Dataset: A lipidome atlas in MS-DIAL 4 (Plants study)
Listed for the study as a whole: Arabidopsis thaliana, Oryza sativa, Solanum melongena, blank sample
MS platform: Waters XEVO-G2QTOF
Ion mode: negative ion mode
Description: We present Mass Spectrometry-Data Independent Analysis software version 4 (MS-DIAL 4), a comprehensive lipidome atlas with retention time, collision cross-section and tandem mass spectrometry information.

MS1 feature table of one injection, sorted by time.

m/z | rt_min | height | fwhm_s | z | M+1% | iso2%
162.8963 | 9.22 | 2.5e2 | 3 | - | - | -
255.8226 | 9.22 | 3.9e2 | 2 | - | - | -
322.7188 | 9.24 | 3.3e2 | 2 | - | - | -
693.4482 | 9.24 | 4.9e2 | 3 | - | - | -
123.0557 | 9.24 | 4.8e2 | 5 | - | - | -
160.9721 | 9.24 | 2.8e2 | 2 | - | - | -
937.5313 | 9.25 | 7.1e2 | 3 | - | - | -
939.5381 | 9.25 | 5.8e2 | 2 | - | - | -
174.9591 | 9.25 | 2.9e2 | 2 | - | - | -
243.9540 | 9.25 | 2.7e2 | 1 | - | - | -
160.8937 | 9.25 | 2.7e2 | 3 | - | - | -
187.9433 | 9.26 | 4.2e2 | 3 | - | - | -
938.5400 | 9.27 | 7.0e2 | 2 | - | - | -
144.8812 | 9.27 | 4.0e2 | 6 | - | - | -
137.0326 | 9.27 | 2.9e2 | 2 | - | - | -
195.8128 | 9.27 | 2.7e2 | 4 | - | - | -
144.9233 | 9.27 | 3.0e2 | 3 | - | - | -
485.2890 | 9.27 | 2.9e2 | 7 | - | - | -
187.9469 | 9.29 | 4.1e2 | 3 | - | - | -
819.5356 | 9.29 | 3.9e2 | 3 | - | - | -
257.8258 | 9.29 | 3.3e2 | 2 | - | - | -
951.5108 | 9.30 | 4.5e2 | 3 | 1 | 65 | -
107.0248 | 9.30 | 3.6e2 | 1 | - | - | -
255.8238 | 9.30 | 3.3e2 | 6 | - | - | -
134.0358 | 9.30 | 5.8e2 | 2 | - | - | -
320.7187 | 9.31 | 3.8e2 | 5 | - | - | -
150.0671 | 9.31 | 3.1e2 | 10 | - | - | -
257.8188 | 9.31 | 2.4e2 | 4 | - | - | -
130.0406 | 9.31 | 6.6e2 | 2 | - | - | -
148.0525 | 9.31 | 4.4e2 | 2 | - | - | -
125.0349 | 9.32 | 3.8e2 | 1 | - | - | -
673.4833 | 9.32 | 2.4e2 | 2 | - | - | -
669.4563 | 9.32 | 7.4e2 | 6 | - | - | -
110.0359 | 9.32 | 3.5e2 | 3 | - | - | -
573.5294 | 9.32 | 2.5e2 | 2 | - | - | -
243.9501 | 9.33 | 2.4e2 | 1 | - | - | -
937.5236 | 9.34 | 6.2e2 | 2 | - | - | -
938.5421 | 9.34 | 5.0e2 | 2 | 1 | 64 | -
162.8926 | 9.34 | 2.8e2 | 7 | - | - | -
673.4725 | 9.35 | 4.3e2 | 2 | - | - | -
144.9251 | 9.35 | 3.8e2 | 4 | - | - | -
137.0296 | 9.35 | 2.6e2 | 2 | - | - | -
195.8086 | 9.35 | 2.6e2 | 5 | - | - | -
122.0353 | 9.35 | 2.5e2 | 3 | - | - | -
245.9443 | 9.35 | 2.4e2 | 2 | - | - | -
140.0472 | 9.35 | 2.4e2 | 3 | - | - | -
219.8453 | 9.36 | 4.6e2 | 2 | - | - | -
195.8146 | 9.36 | 3.2e2 | 2 | - | - | -
197.8087 | 9.36 | 3.7e2 | 3 | - | - | -
146.9636 | 9.37 | 3.1e2 | 2 | - | - | -
951.5041 | 9.37 | 2.6e2 | 2 | - | - | -
255.8267 | 9.37 | 4.0e2 | 2 | - | - | -
245.9513 | 9.38 | 3.8e2 | 3 | - | - | -
102.9311 | 9.38 | 2.6e2 | 3 | - | - | -
124.0497 | 9.38 | 3.0e2 | 4 | - | - | -
127.0530 | 9.38 | 3.4e2 | 2 | - | - | -
125.0326 | 9.38 | 3.3e2 | 4 | - | - | -
159.8886 | 9.38 | 2.7e2 | 2 | - | - | -
187.9412 | 9.39 | 4.3e2 | 4 | - | - | -
255.8211 | 9.39 | 4.2e2 | 10 | - | - | -
231.9311 | 9.40 | 4.9e2 | 2 | - | - | -
142.8825 | 9.40 | 4.7e2 | 18 | - | - | -
137.0083 | 9.40 | 2.6e2 | 6 | - | - | -
162.8987 | 9.40 | 3.5e2 | 2 | - | - | -
951.5094 | 9.41 | 4.0e2 | 2 | - | - | -
485.2806 | 9.41 | 3.5e2 | 3 | - | - | -
144.8798 | 9.41 | 3.1e2 | 2 | - | - | -
226.8957 | 9.41 | 2.7e2 | 1 | - | - | -
573.5263 | 9.42 | 2.6e2 | 2 | - | - | -
146.9686 | 9.43 | 3.3e2 | 9 | - | - | -
974.8050 | 9.43 | 2.6e2 | 2 | - | - | -
975.8131 | 9.44 | 3.8e2 | 1 | - | - | -
938.5352 | 9.44 | 7.2e2 | 4 | - | - | -
939.5267 | 9.44 | 5.5e2 | 2 | - | - | -
672.4655 | 9.44 | 4.8e2 | 3 | - | - | -
226.9037 | 9.44 | 4.5e2 | 5 | - | - | -
197.8089 | 9.45 | 4.3e2 | 2 | - | - | -
219.8466 | 9.45 | 3.5e2 | 4 | - | - | -
937.5257 | 9.46 | 6.5e2 | 5 | - | - | -
485.2774 | 9.46 | 2.5e2 | 2 | - | - | -
187.9433 | 9.46 | 4.4e2 | 4 | - | - | -
110.0346 | 9.46 | 3.3e2 | 3 | - | - | -
136.0547 | 9.47 | 4.5e2 | 3 | - | - | -
127.0506 | 9.48 | 3.2e2 | 2 | - | - | -
697.4779 | 9.48 | 6.4e2 | 5 | - | - | -
485.2866 | 9.48 | 3.3e2 | 2 | - | - | -
130.9901 | 9.48 | 2.8e2 | 2 | - | - | -
693.4562 | 9.49 | 5.0e2 | 5 | 1 | 31 | -
123.0553 | 9.50 | 3.9e2 | 2 | - | - | -
144.8827 | 9.51 | 4.1e2 | 22 | - | - | -
136.0513 | 9.51 | 4.0e2 | 4 | - | - | -
144.9262 | 9.51 | 3.4e2 | 4 | - | - | -
125.0343 | 9.51 | 2.6e2 | 2 | - | - | -
101.9347 | 9.52 | 4.7e2 | 3 | - | - | -
144.8788 | 9.52 | 3.0e2 | 3 | - | - | -
573.5283 | 9.52 | 2.7e2 | 5 | - | - | -
672.4684 | 9.52 | 4.9e2 | 3 | - | - | -
134.0371 | 9.52 | 3.4e2 | 1 | - | - | -
120.0579 | 9.52 | 3.0e2 | 1 | - | - | -
112.9922 | 9.52 | 2.9e2 | 3 | - | - | -
938.5350 | 9.52 | 3.8e2 | 4 | - | - | -
281.9484 | 9.52 | 2.8e2 | 2 | - | - | -
146.9649 | 9.53 | 3.6e2 | 3 | - | - | -
110.0379 | 9.53 | 2.7e2 | 2 | - | - | -
669.4472 | 9.54 | 6.9e2 | 17 | - | - | -
696.4648 | 9.54 | 4.8e2 | 5 | - | - | -
699.4909 | 9.54 | 2.6e2 | 3 | - | - | -
322.7141 | 9.55 | 2.8e2 | 2 | - | - | -
160.8941 | 9.55 | 2.4e2 | 1 | - | - | -
245.9514 | 9.55 | 4.1e2 | 2 | - | - | -
187.9404 | 9.55 | 3.5e2 | 1 | - | - | -
485.2822 | 9.55 | 2.6e2 | 4 | - | - | -
937.5380 | 9.56 | 4.9e2 | 2 | - | - | -
952.5228 | 9.57 | 3.7e2 | 1 | - | - | -
195.8127 | 9.57 | 3.1e2 | 2 | - | - | -
255.8241 | 9.57 | 2.9e2 | 4 | - | - | -
148.0489 | 9.57 | 2.5e2 | 2 | - | - | -
257.8170 | 9.58 | 4.2e2 | 2 | - | - | -
162.8946 | 9.58 | 2.5e2 | 3 | - | - | -
693.4475 | 9.58 | 5.5e2 | 14 | - | - | -
101.9328 | 9.58 | 4.6e2 | 4 | - | - | -
144.9224 | 9.59 | 4.2e2 | 4 | - | - | -
150.0652 | 9.59 | 3.2e2 | 3 | - | - | -
197.8104 | 9.59 | 2.6e2 | 4 | - | - | -
122.0356 | 9.59 | 2.6e2 | 3 | - | - | -
136.0521 | 9.59 | 4.2e2 | 2 | - | - | -
322.7130 | 9.59 | 3.4e2 | 1 | - | - | -
159.9736 | 9.60 | 5.0e2 | 2 | - | - | -
127.0528 | 9.60 | 3.0e2 | 2 | - | - | -
756.4430 | 9.61 | 2.6e2 | 4 | - | - | -
219.8469 | 9.61 | 4.2e2 | 2 | - | - | -
148.0527 | 9.61 | 2.6e2 | 3 | - | - | -
146.9675 | 9.62 | 3.1e2 | 5 | - | - | -
245.9481 | 9.62 | 2.5e2 | 3 | - | - | -
144.9244 | 9.62 | 4.0e2 | 1 | - | - | -
146.9639 | 9.62 | 3.6e2 | 3 | - | - | -
162.8915 | 9.62 | 2.6e2 | 4 | - | - | -
156.9825 | 9.63 | 3.7e2 | 3 | - | - | -
127.0481 | 9.63 | 2.5e2 | 2 | - | - | -
142.8852 | 9.63 | 3.5e2 | 4 | - | - | -
734.4586 | 9.63 | 3.1e2 | 2 | - | - | -
669.4555 | 9.63 | 5.3e2 | 2 | - | - | -
134.0356 | 9.63 | 3.8e2 | 2 | - | - | -
257.8215 | 9.63 | 3.0e2 | 3 | - | - | -
673.4740 | 9.63 | 2.6e2 | 2 | - | - | -
485.2841 | 9.64 | 2.6e2 | 2 | - | - | -
195.8104 | 9.64 | 2.6e2 | 3 | - | - | -
697.4704 | 9.64 | 5.3e2 | 2 | - | - | -
162.8951 | 9.64 | 3.0e2 | 3 | - | - | -
110.0379 | 9.64 | 2.6e2 | 1 | - | - | -
670.4515 | 9.65 | 3.8e2 | 3 | - | - | -
204.9363 | 9.66 | 3.3e2 | 1 | - | - | -
130.9922 | 9.66 | 2.6e2 | 1 | - | - | -
159.9772 | 9.66 | 5.6e2 | 3 | - | - | -
697.4796 | 9.66 | 3.8e2 | 3 | - | - | -
142.8824 | 9.66 | 4.1e2 | 2 | - | - | -
201.9553 | 9.66 | 3.8e2 | 2 | - | - | -
144.9246 | 9.67 | 2.8e2 | 1 | - | - | -
112.9968 | 9.67 | 2.7e2 | 2 | - | - | -
124.0520 | 9.67 | 5.0e2 | 5 | - | - | -
245.9462 | 9.67 | 4.0e2 | 2 | - | - | -
669.4516 | 9.68 | 7.8e2 | 5 | 1 | 30 | -
951.5115 | 9.68 | 4.5e2 | 2 | - | - | -
150.0685 | 9.68 | 2.7e2 | 7 | - | - | -
819.5387 | 9.68 | 2.9e2 | 2 | - | - | -
187.9447 | 9.69 | 3.3e2 | 4 | - | - | -
160.8911 | 9.69 | 3.2e2 | 5 | - | - | -
257.8217 | 9.69 | 4.3e2 | 4 | - | - | -
148.0505 | 9.69 | 3.7e2 | 2 | - | - | -
696.4759 | 9.69 | 5.5e2 | 3 | - | - | -
125.0380 | 9.69 | 2.6e2 | 6 | - | - | -
123.0572 | 9.70 | 4.7e2 | 5 | - | - | -
199.8066 | 9.70 | 2.5e2 | 2 | - | - | -
107.0264 | 9.70 | 2.5e2 | 3 | - | - | -
231.9329 | 9.71 | 4.6e2 | 3 | - | - | -
694.4491 | 9.71 | 4.4e2 | 2 | - | - | -
150.0677 | 9.71 | 3.9e2 | 2 | - | - | -
219.8457 | 9.71 | 3.4e2 | 4 | - | - | -
672.4729 | 9.72 | 5.6e2 | 6 | - | - | -
127.0510 | 9.72 | 3.5e2 | 3 | - | - | -
121.0399 | 9.73 | 3.0e2 | 5 | - | - | -
187.9451 | 9.73 | 3.4e2 | 1 | - | - | -
130.0410 | 9.73 | 2.8e2 | 6 | - | - | -
245.9459 | 9.74 | 2.4e2 | 1 | - | - | -
144.9244 | 9.74 | 3.0e2 | 2 | - | - | -
110.0358 | 9.75 | 4.9e2 | 1 | - | - | -
134.0335 | 9.75 | 3.8e2 | 1 | - | - | -
146.9660 | 9.75 | 3.3e2 | 3 | - | - | -
197.8079 | 9.75 | 3.1e2 | 6 | - | - | -
699.4958 | 9.75 | 2.8e2 | 2 | - | - | -
101.9313 | 9.76 | 3.5e2 | 2 | - | - | -
696.4708 | 9.76 | 3.1e2 | 2 | - | - | -
112.9879 | 9.77 | 2.8e2 | 3 | - | - | -
160.8890 | 9.77 | 2.5e2 | 2 | - | - | -
187.9417 | 9.77 | 4.7e2 | 3 | - | - | -
142.8836 | 9.77 | 4.3e2 | 5 | - | - | -
134.0378 | 9.77 | 3.4e2 | 2 | - | - | -
101.9346 | 9.78 | 3.3e2 | 2 | - | - | -
937.5217 | 9.78 | 7.8e2 | 2 | 1 | 55 | -
697.4914 | 9.78 | 3.3e2 | 2 | - | - | -
245.9477 | 9.78 | 3.1e2 | 3 | - | - | -
162.8923 | 9.78 | 2.7e2 | 3 | - | - | -
255.8223 | 9.79 | 4.1e2 | 5 | - | - | -
137.0332 | 9.79 | 3.3e2 | 1 | - | - | -
146.9674 | 9.80 | 3.4e2 | 3 | - | - | -
573.5238 | 9.80 | 2.7e2 | 1 | - | - | -
257.8149 | 9.80 | 2.4e2 | 2 | - | - | -
195.8099 | 9.80 | 3.4e2 | 2 | - | - | -
137.0371 | 9.80 | 2.6e2 | 2 | - | - | -
101.9313 | 9.81 | 4.6e2 | 2 | - | - | -
696.4658 | 9.81 | 4.5e2 | 10 | - | - | -
160.9767 | 9.81 | 3.2e2 | 2 | - | - | -
134.0368 | 9.82 | 4.4e2 | 2 | - | - | -
693.4527 | 9.83 | 3.9e2 | 2 | - | - | -
938.5397 | 9.83 | 3.8e2 | 4 | - | - | -
102.9351 | 9.83 | 2.7e2 | 9 | - | - | -
144.8818 | 9.84 | 4.2e2 | 7 | - | - | -
673.4780 | 9.84 | 4.0e2 | 3 | - | - | -
693.4440 | 9.84 | 3.1e2 | 2 | - | - | -
939.5217 | 9.85 | 3.0e2 | 4 | - | - | -
231.9309 | 9.85 | 4.4e2 | 1 | - | - | -
130.9917 | 9.86 | 4.0e2 | 1 | - | - | -
127.0527 | 9.86 | 3.2e2 | 3 | - | - | -
101.9350 | 9.86 | 3.7e2 | 9 | - | - | -
951.5185 | 9.87 | 6.0e2 | 3 | 1 | 25 | -
1004.8518 | 9.87 | 3.8e2 | 1 | - | - | -
195.8136 | 9.87 | 2.6e2 | 3 | - | - | -
144.9214 | 9.87 | 3.3e2 | 1 | - | - | -
694.4599 | 9.88 | 3.5e2 | 3 | - | - | -
199.8066 | 9.88 | 2.7e2 | 2 | - | - | -
142.8829 | 9.88 | 4.0e2 | 3 | - | - | -
160.9692 | 9.88 | 3.7e2 | 2 | - | - | -
197.8080 | 9.88 | 3.5e2 | 3 | - | - | -
125.0356 | 9.88 | 2.5e2 | 3 | - | - | -
110.0370 | 9.89 | 3.6e2 | 8 | - | - | -
693.4549 | 9.89 | 5.3e2 | 2 | - | - | -
142.8789 | 9.89 | 4.1e2 | 2 | - | - | -
245.9494 | 9.89 | 3.6e2 | 3 | - | - | -
106.0421 | 9.90 | 6.6e2 | 3 | - | - | -
146.9652 | 9.90 | 4.2e2 | 2 | - | - | -
669.4523 | 9.90 | 6.3e2 | 7 | - | - | -
144.8793 | 9.90 | 5.4e2 | 4 | - | - | -
137.0384 | 9.90 | 3.6e2 | 2 | - | - | -
697.4941 | 9.90 | 2.4e2 | 3 | - | - | -
159.8906 | 9.91 | 3.5e2 | 3 | - | - | -
226.8962 | 9.91 | 2.6e2 | 4 | - | - | -
1458.0849 | 9.91 | 5.0e2 | 2 | - | - | -
696.4769 | 9.91 | 2.9e2 | 2 | - | - | -
144.9222 | 9.92 | 3.0e2 | 5 | - | - | -
136.0515 | 9.92 | 3.8e2 | 4 | - | - | -
112.9993 | 9.92 | 3.3e2 | 3 | - | - | -
130.0402 | 9.92 | 2.6e2 | 1 | - | - | -
146.9678 | 9.92 | 2.9e2 | 1 | - | - | -
219.8463 | 9.93 | 5.6e2 | 3 | - | - | -
144.8822 | 9.93 | 3.9e2 | 5 | - | - | -
134.0361 | 9.94 | 3.3e2 | 5 | - | - | -
322.7121 | 9.94 | 5.4e2 | 2 | - | - | -
124.0495 | 9.94 | 4.7e2 | 2 | - | - | -
573.5299 | 9.94 | 3.6e2 | 2 | - | - | -
243.9521 | 9.94 | 2.5e2 | 2 | - | - | -
670.4540 | 9.95 | 3.7e2 | 3 | - | - | -
219.8471 | 9.95 | 2.8e2 | 1 | - | - | -
951.5006 | 9.95 | 2.5e2 | 3 | - | - | -
1002.8469 | 9.95 | 4.6e2 | 3 | - | - | -
951.5182 | 9.95 | 3.7e2 | 2 | - | - | -
1003.8360 | 9.95 | 3.4e2 | 4 | - | - | -
673.4854 | 9.95 | 3.0e2 | 4 | - | - | -
249.9792 | 9.95 | 2.8e2 | 2 | - | - | -
377.2694 | 9.95 | 4.2e2 | 2 | - | - | -
150.0674 | 9.95 | 4.0e2 | 4 | - | - | -
110.0438 | 9.95 | 2.7e2 | 6 | - | - | -
106.0408 | 9.96 | 4.2e2 | 5 | - | - | -
257.8220 | 9.96 | 3.6e2 | 2 | - | - | -
123.0574 | 9.96 | 5.6e2 | 3 | - | - | -
110.0342 | 9.96 | 3.4e2 | 2 | - | - | -
485.2818 | 9.97 | 2.8e2 | 5 | - | - | -
243.9571 | 9.97 | 2.6e2 | 3 | - | - | -
125.0373 | 9.97 | 2.6e2 | 2 | - | - | -
697.4794 | 9.98 | 4.1e2 | 5 | - | - | -
255.8214 | 9.98 | 3.1e2 | 5 | - | - | -
112.9853 | 9.98 | 2.4e2 | 3 | - | - | -
146.9660 | 9.98 | 4.1e2 | 9 | - | - | -
101.9327 | 9.98 | 3.0e2 | 3 | - | - | -
148.0516 | 9.98 | 2.8e2 | 4 | - | - | -
320.7131 | 9.98 | 2.7e2 | 2 | - | - | -
120.0566 | 9.98 | 2.4e2 | 2 | - | - | -
245.9476 | 9.99 | 4.5e2 | 1 | - | - | -
219.8437 | 9.99 | 3.3e2 | 2 | - | - | -
162.8920 | 9.99 | 2.7e2 | 2 | - | - | -
231.9343 | 9.99 | 4.5e2 | 8 | - | - | -
187.9385 | 9.99 | 2.7e2 | 3 | - | - | -
226.8970 | 9.99 | 2.6e2 | 3 | - | - | -
485.2800 | 10.00 | 2.7e2 | 2 | - | - | -
953.5074 | 10.00 | 3.2e2 | 2 | - | - | -
122.0359 | 10.00 | 3.1e2 | 1 | - | - | -
819.5222 | 10.01 | 4.5e2 | 2 | - | - | -
134.0361 | 10.01 | 3.3e2 | 7 | - | - | -
110.0395 | 10.01 | 5.2e2 | 2 | - | - | -
101.9372 | 10.01 | 2.9e2 | 1 | - | - | -
1002.8744 | 10.01 | 2.7e2 | 3 | - | - | -
669.4443 | 10.02 | 8.0e2 | 2 | - | - | -
144.8825 | 10.02 | 4.6e2 | 2 | - | - | -
951.5218 | 10.02 | 4.4e2 | 1 | - | - | -
127.0516 | 10.02 | 3.5e2 | 6 | - | - | -
320.7150 | 10.02 | 3.1e2 | 2 | - | - | -
672.4636 | 10.02 | 5.6e2 | 2 | - | - | -
137.0391 | 10.02 | 3.2e2 | 2 | - | - | -
1001.8893 | 10.03 | 3.4e2 | 4 | - | - | -
161.8958 | 10.04 | 2.6e2 | 3 | - | - | -
201.9596 | 10.04 | 2.6e2 | 3 | - | - | -
136.0528 | 10.04 | 3.4e2 | 5 | - | - | -
204.9410 | 10.04 | 3.1e2 | 2 | - | - | -
699.5029 | 10.04 | 2.6e2 | 3 | - | - | -
673.4749 | 10.04 | 3.8e2 | 4 | - | - | -
219.8462 | 10.05 | 3.3e2 | 4 | - | - | -
101.9323 | 10.05 | 3.2e2 | 3 | - | - | -
377.2708 | 10.05 | 3.1e2 | 4 | - | - | -
102.9346 | 10.05 | 2.9e2 | 5 | - | - | -
955.5160 | 10.05 | 2.4e2 | 2 | - | - | -
669.4522 | 10.05 | 7.8e2 | 8 | - | - | -
124.0521 | 10.05 | 5.4e2 | 9 | - | - | -
156.9820 | 10.05 | 3.7e2 | 2 | - | - | -
125.0343 | 10.05 | 3.0e2 | 5 | - | - | -
697.4810 | 10.06 | 6.5e2 | 5 | - | - | -
144.8790 | 10.06 | 4.8e2 | 3 | - | - | -
106.0384 | 10.06 | 3.6e2 | 3 | - | - | -
195.8111 | 10.06 | 3.0e2 | 3 | - | - | -
485.2735 | 10.07 | 3.4e2 | 3 | - | - | -
226.8994 | 10.07 | 3.3e2 | 6 | - | - | -
501.1306 | 10.07 | 2.5e2 | 2 | - | - | -
693.4524 | 10.07 | 6.4e2 | 9 | - | - | -
187.9424 | 10.07 | 5.8e2 | 3 | - | - | -
159.9772 | 10.07 | 4.8e2 | 7 | - | - | -
951.5108 | 10.08 | 7.1e2 | 4 | - | - | -
696.4663 | 10.08 | 6.7e2 | 10 | - | - | -
142.8833 | 10.08 | 4.2e2 | 8 | - | - | -
826.5832 | 10.08 | 3.2e2 | 1 | - | - | -
698.4897 | 10.08 | 2.4e2 | 2 | - | - | -
245.9454 | 10.08 | 3.7e2 | 3 | - | - | -
954.5235 | 10.08 | 2.8e2 | 3 | - | - | -
802.5551 | 10.08 | 2.6e2 | 3 | - | - | -
670.4492 | 10.08 | 4.3e2 | 3 | - | - | -
257.8186 | 10.09 | 3.7e2 | 10 | - | - | -
255.8210 | 10.09 | 6.3e2 | 1 | - | - | -
672.4693 | 10.10 | 7.7e2 | 5 | - | - | -
124.0521 | 10.10 | 4.7e2 | 15 | - | - | -
699.4964 | 10.10 | 2.6e2 | 4 | - | - | -
693.4504 | 10.11 | 7.2e2 | 6 | 1 | 37 | -
981.5541 | 10.11 | 3.8e2 | 2 | - | - | -
160.8941 | 10.11 | 2.6e2 | 3 | - | - | -
187.9466 | 10.11 | 3.9e2 | 3 | - | - | -
197.8072 | 10.11 | 2.9e2 | 4 | - | - | -
122.0355 | 10.11 | 2.8e2 | 3 | - | - | -
320.7168 | 10.11 | 2.6e2 | 2 | - | - | -
144.8832 | 10.12 | 4.2e2 | 3 | - | - | -
245.9478 | 10.13 | 3.5e2 | 8 | - | - | -
113.0000 | 10.13 | 3.5e2 | 2 | - | - | -
182.8383 | 10.13 | 2.7e2 | 3 | - | - | -
669.4498 | 10.14 | 7.0e2 | 2 | - | - | -
939.5430 | 10.14 | 6.3e2 | 2 | - | - | -
162.8942 | 10.14 | 2.7e2 | 9 | - | - | -
123.0571 | 10.14 | 3.8e2 | 2 | - | - | -
125.0403 | 10.14 | 3.1e2 | 2 | - | - | -
322.7088 | 10.14 | 2.5e2 | 2 | - | - | -
256.8698 | 10.14 | 2.4e2 | 1 | - | - | -
159.9769 | 10.15 | 6.6e2 | 2 | - | - | -
106.0407 | 10.15 | 5.9e2 | 3 | - | - | -
112.9856 | 10.15 | 3.6e2 | 3 | - | - | -
940.5255 | 10.15 | 3.3e2 | 2 | - | - | -
156.9834 | 10.15 | 2.5e2 | 3 | - | - | -
195.8109 | 10.16 | 2.8e2 | 3 | - | - | -
144.8832 | 10.16 | 3.9e2 | 2 | - | - | -
952.4961 | 10.17 | 5.2e2 | 2 | - | - | -
123.0535 | 10.17 | 3.4e2 | 3 | - | - | -
243.9519 | 10.17 | 2.7e2 | 3 | - | - | -
187.9428 | 10.18 | 4.5e2 | 7 | - | - | -
102.9323 | 10.18 | 2.4e2 | 2 | - | - | -
142.8805 | 10.18 | 4.2e2 | 7 | - | - | -
148.0550 | 10.18 | 2.7e2 | 2 | - | - | -
112.9894 | 10.19 | 5.1e2 | 2 | - | - | -
231.9314 | 10.19 | 4.1e2 | 1 | - | - | -
673.4822 | 10.19 | 3.5e2 | 2 | - | - | -
144.9235 | 10.19 | 2.9e2 | 2 | - | - | -
320.7153 | 10.20 | 3.8e2 | 4 | - | - | -
146.9660 | 10.20 | 4.3e2 | 5 | - | - | -
672.4614 | 10.20 | 3.5e2 | 2 | - | - | -
322.7137 | 10.20 | 3.2e2 | 4 | - | - | -
938.5330 | 10.21 | 5.8e2 | 4 | - | - | -
142.8833 | 10.21 | 5.4e2 | 3 | - | - | -
377.2791 | 10.21 | 2.9e2 | 1 | - | - | -
693.4436 | 10.22 | 4.5e2 | 2 | - | - | -
125.0345 | 10.22 | 2.9e2 | 6 | - | - | -
670.4563 | 10.22 | 3.1e2 | 3 | - | - | -
148.0480 | 10.23 | 3.4e2 | 2 | - | - | -
134.0332 | 10.23 | 4.4e2 | 2 | - | - | -
159.8964 | 10.23 | 3.7e2 | 2 | - | - | -
734.4556 | 10.23 | 2.4e2 | 2 | - | - | -
201.9572 | 10.24 | 2.6e2 | 3 | - | - | -
952.5091 | 10.24 | 2.9e2 | 3 | - | - | -
151.0478 | 10.24 | 2.5e2 | 1 | - | - | -
